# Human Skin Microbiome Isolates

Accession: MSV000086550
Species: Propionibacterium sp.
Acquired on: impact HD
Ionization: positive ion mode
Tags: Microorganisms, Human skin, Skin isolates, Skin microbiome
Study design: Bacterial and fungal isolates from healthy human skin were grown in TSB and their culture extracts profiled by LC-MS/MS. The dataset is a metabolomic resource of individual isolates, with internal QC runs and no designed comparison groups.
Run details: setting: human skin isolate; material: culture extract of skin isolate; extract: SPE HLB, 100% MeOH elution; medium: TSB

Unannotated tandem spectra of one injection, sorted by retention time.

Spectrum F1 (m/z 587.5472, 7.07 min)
**>50%** 587.5464
**15-50%** 519.2585
**<15%** 172.9609,184.8694,240.9529,284.7986,437.1877,520.2653,521.2639,558.0196,579.9310,585.4460,585.5076

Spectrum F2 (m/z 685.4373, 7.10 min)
**>50%** 685.4370

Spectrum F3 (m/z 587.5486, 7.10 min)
**>50%** 587.5471
**<15%** 80.9161,90.9469,104.9638,171.0428,184.8673,200.9365,519.2587,520.2596,521.2674,529.4591,584.4661,585.4401,585.4888

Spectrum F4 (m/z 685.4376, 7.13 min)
**>50%** 685.4372

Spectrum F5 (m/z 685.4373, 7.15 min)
**>50%** 685.4371

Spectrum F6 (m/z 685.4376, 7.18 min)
**>50%** 685.4373

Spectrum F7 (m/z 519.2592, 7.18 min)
**>50%** 519.2587
**<15%** 184.8692,516.3675,516.4341,517.3300,517.3741,517.4152,517.4637

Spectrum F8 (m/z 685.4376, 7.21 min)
**>50%** 685.4371

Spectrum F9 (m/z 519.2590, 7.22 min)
**>50%** 519.2589
**<15%** 80.9133,90.9469,104.9630,184.8703,252.8624,516.3779,516.4501,517.3621,517.4023,517.4480

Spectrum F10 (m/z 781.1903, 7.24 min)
**>50%** 781.1886
**<15%** 90.9474,105.0427,116.1162,117.1204,118.0949,122.0709,184.8680,299.0516,355.0628,356.0626,357.0644,359.0194,361.0160,535.2042,551.3329,607.3900,609.3944,777.5516,778.5789,779.3394,779.5607

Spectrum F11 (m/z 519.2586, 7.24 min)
**>50%** 519.2569
**<15%** 184.8685,230.9256,516.3725,517.3720

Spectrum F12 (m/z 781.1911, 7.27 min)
**>50%** 781.1905
**<15%** 105.0411,116.1159,117.1201,122.0701,184.8688,214.9494,223.0449,283.0333,285.9987,355.0606,356.0606,357.0584,360.0152,373.0891,431.0765,495.2612,551.3274,607.3835,663.4518,664.4674,778.5685
